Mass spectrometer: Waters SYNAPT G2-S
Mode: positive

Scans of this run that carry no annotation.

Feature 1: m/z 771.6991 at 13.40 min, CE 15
226.952;0.569,660.513;0.536,666.555;0.538
733.783;0.559,739.007;0.819,742.154;0.709
742.983;0.549,744.356;0.551,745.477;1.000
751.251;0.664,754.059;0.705,757.667;0.683
758.284;0.621,758.567;0.543,760.972;0.753
762.249;0.574,763.028;0.577,763.611;0.682
763.818;0.541,765.717;0.618,766.693;0.733
769.892;0.609

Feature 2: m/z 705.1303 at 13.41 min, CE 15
89.060;0.683,515.741;0.564,533.334;0.611
577.363;0.813,577.489;0.627,593.369;0.556
626.606;0.590,686.422;0.778,688.426;0.562
691.423;0.581,692.532;0.731,694.441;0.619
694.758;1.000,695.186;0.893,696.524;0.598
696.645;0.609,697.866;0.585,698.787;0.980
698.968;0.601,699.147;0.982,699.444;0.575
700.937;0.764

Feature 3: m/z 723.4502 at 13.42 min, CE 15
89.060;0.138,213.108;0.095,472.541;0.108
490.511;0.103,605.862;0.092,689.825;0.092
697.884;0.099,708.430;0.114,709.352;0.117
711.142;0.117,713.028;0.099,714.425;0.139
714.840;0.104,716.447;0.121,716.852;0.178
717.115;0.092,717.184;0.091,720.110;0.094
723.454;1.000

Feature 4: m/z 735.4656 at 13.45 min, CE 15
89.060;1.000,103.075;0.251,106.951;0.227
122.925;0.423,133.086;0.564,147.102;0.265
242.925;0.352,258.900;0.229,359.204;0.203
373.217;0.293,423.475;0.211,535.306;0.248
557.536;0.217,621.382;0.231,653.406;0.210
657.404;0.222,674.918;0.208,680.425;0.286
690.206;0.304,694.417;0.216,729.732;0.213
735.457;0.742

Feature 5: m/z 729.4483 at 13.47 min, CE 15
89.059;0.959,133.088;0.983,147.101;0.752
162.987;0.422,451.548;0.425,536.587;0.453
580.333;0.755,600.150;0.593,603.022;0.417
629.926;0.533,672.728;0.435,682.935;0.601
684.188;0.619,696.641;0.432,710.649;0.482
713.205;0.460,714.058;0.417,718.579;0.439
718.872;0.471,719.606;0.702,727.436;0.554
729.441;1.000

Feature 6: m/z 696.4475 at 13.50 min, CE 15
120.078;0.535,180.990;0.424,186.127;0.646
203.063;0.681,208.045;0.410,214.916;1.000
343.313;0.479,359.780;0.479,436.213;0.417
462.281;0.576,502.548;0.424,508.035;0.438
513.284;0.424,522.092;0.424,623.269;0.500
628.114;0.556,655.630;0.417,666.403;0.715
673.693;0.528,677.738;0.611,681.156;0.514
694.587;0.611

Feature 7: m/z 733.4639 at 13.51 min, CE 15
115.107;0.377,129.104;0.404,183.115;0.377
242.056;0.370,253.165;0.363,258.087;0.336
318.331;0.377,367.189;0.329,410.249;0.486
465.075;1.000,501.817;0.431,507.768;0.452
513.121;0.343,519.676;0.356,556.554;0.452
566.513;0.534,580.947;0.466,602.211;0.356
602.760;0.377,624.600;0.623,660.642;0.363
718.085;0.404

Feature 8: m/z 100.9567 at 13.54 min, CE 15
50.757;1.000,72.878;0.386,72.946;0.333
94.140;0.771,95.681;0.298

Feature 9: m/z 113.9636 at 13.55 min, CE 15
52.190;0.345,54.810;0.262,77.023;1.000
89.931;0.473,102.955;0.273

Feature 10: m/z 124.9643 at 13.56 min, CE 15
54.620;0.680,107.062;1.000,109.077;0.840

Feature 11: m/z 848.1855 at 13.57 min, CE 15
129.102;0.675,132.100;0.270,143.080;0.300
298.139;0.270,350.100;0.255,537.229;0.250
584.212;0.295,621.829;1.000,624.570;0.270
655.333;0.605,741.693;0.290,747.240;0.345
754.374;0.280,770.151;0.310,780.165;0.305
783.905;0.450,796.704;0.325,802.781;0.495
812.747;0.245,822.903;0.450,834.420;0.345
846.019;0.250

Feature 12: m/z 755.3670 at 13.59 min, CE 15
50.979;0.260,69.094;0.249,73.925;0.796
79.903;0.502,85.017;0.474,102.042;0.754
103.875;0.291,120.081;0.326,184.076;0.507
197.129;0.232,401.122;0.656,482.676;0.340
612.221;0.228,680.671;0.351,685.636;0.575
711.305;0.344,727.451;0.396,739.466;0.246
750.607;0.432,750.864;0.428,752.308;1.000
755.356;0.256

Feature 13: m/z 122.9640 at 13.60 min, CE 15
90.137;1.000

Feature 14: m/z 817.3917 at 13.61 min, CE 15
300.217;0.494,308.926;0.393,491.278;0.517
494.266;0.427,494.389;0.461,500.564;0.584
588.761;0.404,632.134;0.629,640.431;0.573
648.794;0.438,662.064;0.416,672.826;0.843
681.727;0.651,732.277;0.562,738.542;0.528
749.544;0.596,749.764;0.730,751.640;0.461
752.756;0.539,757.364;1.000,757.406;0.416
768.846;0.708

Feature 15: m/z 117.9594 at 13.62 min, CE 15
54.020;1.000

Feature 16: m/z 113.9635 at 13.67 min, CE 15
57.939;0.622,60.933;0.467,63.063;0.733
63.088;0.844,65.886;1.000,73.983;0.511
74.082;0.622,88.862;0.333,88.972;0.556
94.970;0.311,95.022;0.333,103.945;0.355
105.045;0.689

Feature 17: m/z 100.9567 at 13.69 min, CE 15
60.728;1.000,71.303;0.061,81.995;0.509

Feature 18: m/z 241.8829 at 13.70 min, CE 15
72.936;0.244,83.967;0.323,87.982;0.400
112.895;0.215,113.939;0.600,113.974;0.354
128.899;0.257,128.912;0.292,132.967;0.246
140.875;0.744,143.905;0.477,144.906;0.923
155.861;0.246,160.966;0.508,162.907;0.431
172.858;0.662,174.903;0.292,184.880;0.446
190.868;0.335,212.163;0.261,217.168;1.000
236.849;0.323

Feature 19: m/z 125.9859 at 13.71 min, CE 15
78.096;1.000

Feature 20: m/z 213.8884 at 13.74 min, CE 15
68.940;1.000,72.939;0.087,85.948;0.063
85.981;0.056,90.903;0.127,92.900;0.067
96.959;0.083,97.917;0.087,101.934;0.060
106.065;0.087,129.950;0.075,130.941;0.063
148.910;0.099,150.106;0.091,183.236;0.063
184.213;0.075,188.972;0.060,198.983;0.071
210.999;0.103

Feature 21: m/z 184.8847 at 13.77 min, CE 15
57.934;0.441,98.962;0.618,108.962;1.000
109.959;0.676,115.980;0.588,147.978;0.441

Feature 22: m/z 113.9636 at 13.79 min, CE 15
50.916;0.182,54.047;0.351,66.026;0.260
70.887;0.312,74.996;0.247,99.101;1.000

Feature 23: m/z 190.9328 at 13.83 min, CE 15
66.017;0.937,96.961;1.000,107.988;0.428
110.069;0.543,113.965;0.600,122.966;0.400
132.903;0.600,134.893;0.681,134.993;0.428
136.047;0.543,152.965;0.514,168.925;0.543
172.837;0.800,175.920;0.771

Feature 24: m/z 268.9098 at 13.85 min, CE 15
92.123;0.368,128.942;0.353,132.904;0.603
133.114;0.559,138.885;0.559,140.898;0.338
148.917;0.353,149.905;0.838,150.917;0.721
153.867;0.926,155.858;1.000,171.861;0.574
172.862;0.382,174.937;0.559,191.857;0.868
191.939;0.382,196.880;0.338,210.879;0.636
212.864;0.353,216.873;0.515,225.863;0.338
259.273;0.323

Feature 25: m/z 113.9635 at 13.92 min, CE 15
67.018;0.487,67.080;0.851,70.010;0.609
85.102;1.000,93.030;0.883,103.129;0.609

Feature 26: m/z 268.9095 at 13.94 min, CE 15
84.960;0.261,112.989;0.278,129.128;0.296
132.905;0.348,140.874;0.356,149.910;0.330
150.918;0.280,166.812;1.000,168.926;0.261
169.873;0.322,173.907;0.356,184.864;0.304
184.943;0.304,187.845;0.504,190.887;0.339
199.926;0.365,201.865;0.244,205.996;0.287
210.878;0.288,210.885;0.391,216.794;0.287
216.870;0.374

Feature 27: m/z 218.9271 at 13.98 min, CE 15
94.945;0.244,97.931;0.477,115.053;0.163
118.924;0.218,128.065;0.209,132.905;1.000
133.910;0.930,136.931;0.453,138.959;0.227
138.965;0.279,148.908;0.593,151.923;0.674
174.102;0.279,177.047;0.523,178.913;0.337
202.071;0.186,207.075;0.267,210.882;0.233

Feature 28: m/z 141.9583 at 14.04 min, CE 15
104.615;1.000

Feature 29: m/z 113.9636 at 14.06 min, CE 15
55.004;0.636,59.944;0.669,73.026;0.870
74.984;0.937,102.016;0.502,104.046;0.996
109.054;0.636,110.862;1.000,111.091;0.569

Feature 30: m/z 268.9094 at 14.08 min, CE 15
113.964;0.435,115.865;0.337,117.936;0.348
128.872;0.326,132.902;0.630,139.868;0.315
144.887;0.261,148.920;0.435,155.863;0.391
155.922;0.696,165.842;0.413,168.866;0.261
169.914;0.435,187.843;0.424,192.870;0.380
201.865;0.337,206.875;0.446,210.133;0.272
210.882;0.370,220.855;0.457,228.892;1.000
264.799;0.554

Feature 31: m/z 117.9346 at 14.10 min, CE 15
118.088;1.000

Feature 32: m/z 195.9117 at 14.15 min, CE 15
55.936;0.637,69.064;0.786,71.928;0.292
72.045;0.401,72.936;0.546,96.963;0.765
108.055;0.292,113.940;0.328,113.961;1.000
113.967;0.357,114.970;0.419,120.954;0.401
136.922;0.310,136.932;0.292,138.962;0.273
156.892;0.273,156.963;0.437,169.042;0.328

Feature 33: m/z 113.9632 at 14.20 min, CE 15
60.013;0.284,70.932;0.376,71.908;0.322
72.927;0.572,73.101;0.465,98.960;0.505
98.964;1.000

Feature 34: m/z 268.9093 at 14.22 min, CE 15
124.879;0.119,130.912;0.234,135.861;0.102
137.057;0.089,139.863;0.089,149.907;0.115
150.910;0.148,155.849;0.124,155.859;0.150
160.882;0.084,168.948;0.186,172.868;0.176
184.942;0.115,185.854;0.084,187.871;0.086
187.879;0.105,191.827;0.133,191.928;0.199
210.879;1.000,238.838;0.084,248.884;0.097
248.984;0.132

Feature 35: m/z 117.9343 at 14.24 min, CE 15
71.911;1.000,77.706;0.945

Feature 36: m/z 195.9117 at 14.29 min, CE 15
72.935;1.000,74.936;0.149,96.961;0.238
108.960;0.315,114.937;0.257,117.932;0.267
120.954;0.386,120.973;0.218,132.908;0.146
139.886;0.307,141.002;0.177,156.976;0.337

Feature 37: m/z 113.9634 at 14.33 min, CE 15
55.516;0.323,62.004;0.527,62.626;0.243
72.769;0.284,74.946;0.757,84.218;0.243
84.595;0.500,91.073;1.000,92.142;0.203
92.722;0.251,100.291;0.487,101.512;0.203
102.528;0.716,106.551;0.554,107.573;0.270
108.697;0.297,110.201;0.216

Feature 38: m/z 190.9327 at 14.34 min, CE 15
107.046;0.537,107.050;0.185,113.949;0.386
113.953;0.520,115.003;0.479,117.933;0.396
122.972;1.000,132.901;0.928,132.905;0.264
134.892;0.958,135.046;0.729,136.921;0.458
150.911;0.667,176.070;0.333,178.064;0.396
179.079;0.458,184.891;0.333

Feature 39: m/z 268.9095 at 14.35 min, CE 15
133.904;0.543,144.011;0.190,144.866;0.305
149.908;0.486,150.968;0.438,156.155;0.200
164.921;0.219,167.919;0.229,172.863;0.609
182.912;0.190,186.944;0.333,189.885;0.333
192.075;0.246,194.906;0.286,204.835;0.314
210.884;1.000,226.812;0.190,227.882;0.324
228.893;0.371,229.853;0.200,232.837;0.190
245.766;0.248

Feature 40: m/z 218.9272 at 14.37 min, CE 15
60.003;0.887,93.966;0.239,96.961;0.479
97.933;0.479,115.055;0.225,118.922;0.338
129.906;0.225,132.903;0.479,133.912;0.890
136.921;1.000,144.870;0.253,150.912;0.296
154.934;0.535,159.922;0.437,173.867;0.507
176.883;0.394,179.907;0.296,183.843;0.239
188.856;0.380,189.075;0.239,190.923;0.253
217.090;0.296

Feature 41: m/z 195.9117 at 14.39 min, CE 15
65.060;0.383,72.936;0.317,73.976;0.428
74.106;0.783,85.968;0.833,89.941;0.450
92.974;0.317,96.959;0.317,101.089;0.300
113.939;0.483,113.962;0.483,115.055;0.267
117.932;0.466,124.894;0.350,138.963;1.000
140.859;0.383,140.979;0.500,148.921;0.533
157.970;0.750,174.025;0.300,188.029;0.483
191.011;0.450

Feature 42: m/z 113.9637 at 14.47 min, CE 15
53.976;0.366,71.098;1.000,72.936;0.366
89.121;0.415,107.933;0.756

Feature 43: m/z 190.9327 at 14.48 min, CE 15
72.938;0.187,101.941;0.246,107.046;0.522
113.963;0.256,117.113;0.237,119.896;0.148
132.904;0.148,133.905;0.345,134.890;0.383
136.921;0.344,144.863;0.148,150.910;0.317
150.917;1.000,168.186;0.148,168.924;0.315

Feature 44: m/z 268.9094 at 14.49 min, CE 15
51.940;0.338,100.957;0.378,107.088;0.703
127.868;0.351,132.904;0.959,137.045;0.338
141.883;0.662,142.918;0.304,143.860;0.459
149.907;0.757,153.201;0.378,163.899;0.308
166.891;0.635,172.863;0.419,173.868;0.541
196.903;0.473,209.861;0.487,210.881;0.757
211.025;0.473,212.893;0.595,214.884;1.000
265.834;0.351

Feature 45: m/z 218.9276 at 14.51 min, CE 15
114.958;0.571,115.055;0.592,120.953;0.653
132.907;0.592,133.910;0.388,134.007;0.347
136.921;0.286,143.073;0.469,150.915;0.816
155.855;0.286,180.215;1.000,189.068;0.653
203.097;1.000,204.083;0.449,216.076;0.347

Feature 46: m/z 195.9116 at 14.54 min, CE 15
60.987;0.206,72.935;0.217,96.960;0.371
100.914;0.155,112.952;0.247,113.958;0.181
113.965;0.614,117.874;0.402,117.936;0.505
122.886;0.155,136.959;0.278,138.965;1.000
151.924;0.155,161.935;0.309,189.055;0.205

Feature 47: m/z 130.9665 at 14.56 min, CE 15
126.001;1.000

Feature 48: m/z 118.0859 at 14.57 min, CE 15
59.071;1.000

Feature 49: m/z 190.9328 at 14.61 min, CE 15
55.893;0.238,88.949;0.188,89.969;0.411
90.891;0.275,98.960;0.325,101.939;0.188
107.050;0.425,115.026;0.188,132.903;1.000
134.890;0.413,156.929;0.247,172.863;0.200
175.140;0.337,179.878;0.625,183.791;0.288

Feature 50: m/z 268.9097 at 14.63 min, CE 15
132.902;0.461,143.855;0.174,143.889;0.189
148.922;0.174,156.888;0.265,157.873;0.303
159.875;0.311,166.934;0.295,168.924;0.220
172.860;0.294,179.230;0.167,184.907;0.197
190.933;0.417,192.869;0.447,194.918;0.303
198.929;0.227,208.900;0.182,209.875;0.280
210.881;1.000,212.870;0.258,231.783;0.295
239.242;0.205

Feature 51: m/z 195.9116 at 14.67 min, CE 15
63.952;0.564,65.938;0.764,71.924;0.460
74.942;0.897,75.064;0.763,79.028;0.872
84.937;0.564,91.037;0.452,113.965;0.487
124.101;0.795,127.904;0.485,133.912;0.564
134.150;0.872,143.054;1.000,147.818;0.436
150.023;0.539,153.932;0.539,156.959;0.744
159.855;0.718,175.064;0.641,179.167;0.436
186.084;0.564

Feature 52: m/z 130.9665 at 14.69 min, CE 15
74.098;1.000

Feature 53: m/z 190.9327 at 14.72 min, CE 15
50.027;0.093,54.068;0.149,60.986;0.130
86.976;0.180,92.880;0.149,99.046;0.093
99.876;0.224,132.092;0.174,132.904;1.000
147.052;0.118,148.865;0.093,149.049;0.155
150.917;0.491,151.911;0.106,168.928;0.143
169.919;0.093,171.864;0.099,173.878;0.155
175.067;0.143,176.135;0.143,184.057;0.093

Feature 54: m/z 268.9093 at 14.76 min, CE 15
72.940;0.276,132.903;0.724,134.891;0.263
151.919;0.263,157.891;0.434,159.850;0.382
166.935;0.419,167.919;0.355,171.874;0.263
172.865;0.579,173.867;0.316,187.855;0.354
196.954;0.526,205.844;0.250,210.879;1.000
210.898;0.434,212.868;0.591,220.868;0.303
227.880;0.303,228.896;0.355,229.188;0.303
260.849;0.408

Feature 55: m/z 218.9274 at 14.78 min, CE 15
55.936;0.202,72.934;0.199,97.931;0.169
97.988;0.221,118.921;1.000,128.064;0.292
132.903;0.247,132.916;0.169,133.912;0.326
134.054;0.180,134.917;0.214,136.022;0.382
136.937;0.259,138.964;0.393,140.958;0.214
144.894;0.202,148.906;0.169,149.907;0.214
150.914;0.169,151.923;0.236,158.037;0.281
161.087;0.259

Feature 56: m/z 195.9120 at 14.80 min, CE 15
82.057;0.567,93.981;0.541,96.961;0.880
117.108;0.919,118.922;0.477,121.958;0.459
133.909;0.919,136.053;0.703,136.170;0.487
136.922;0.487,141.888;0.406,162.804;0.595
174.187;0.540,176.984;1.000,177.802;0.676

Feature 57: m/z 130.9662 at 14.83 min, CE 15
72.936;1.000

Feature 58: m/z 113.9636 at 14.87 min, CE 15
60.289;0.761,104.302;0.664,113.965;1.000

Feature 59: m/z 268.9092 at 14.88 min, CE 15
72.936;0.494,116.909;0.469,127.886;0.210
151.875;0.284,151.924;0.296,153.862;0.407
155.855;0.235,167.915;0.235,169.859;0.321
169.907;0.235,170.905;1.000,171.862;0.444
174.902;0.247,183.187;0.568,192.869;0.321
192.934;0.296,197.926;0.444,198.930;0.222
202.856;0.247,210.875;0.247,212.873;0.358
233.913;0.321

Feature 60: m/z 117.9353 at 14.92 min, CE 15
52.843;1.000,84.009;0.834

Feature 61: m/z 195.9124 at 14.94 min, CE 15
56.892;0.361,72.936;0.417,72.966;0.333
73.054;0.292,77.895;0.264,117.933;0.292
120.952;1.000,124.906;0.415,127.085;0.306
129.127;0.319,133.931;0.472,136.921;0.403
136.931;0.289,140.130;0.333,141.155;0.306
147.957;0.333,150.060;0.346,156.976;0.375
161.127;0.444,169.874;0.708,175.916;0.431
180.188;0.485

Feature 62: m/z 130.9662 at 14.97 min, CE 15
66.231;0.824,128.863;1.000

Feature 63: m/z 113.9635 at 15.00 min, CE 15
102.670;1.000,104.886;0.590
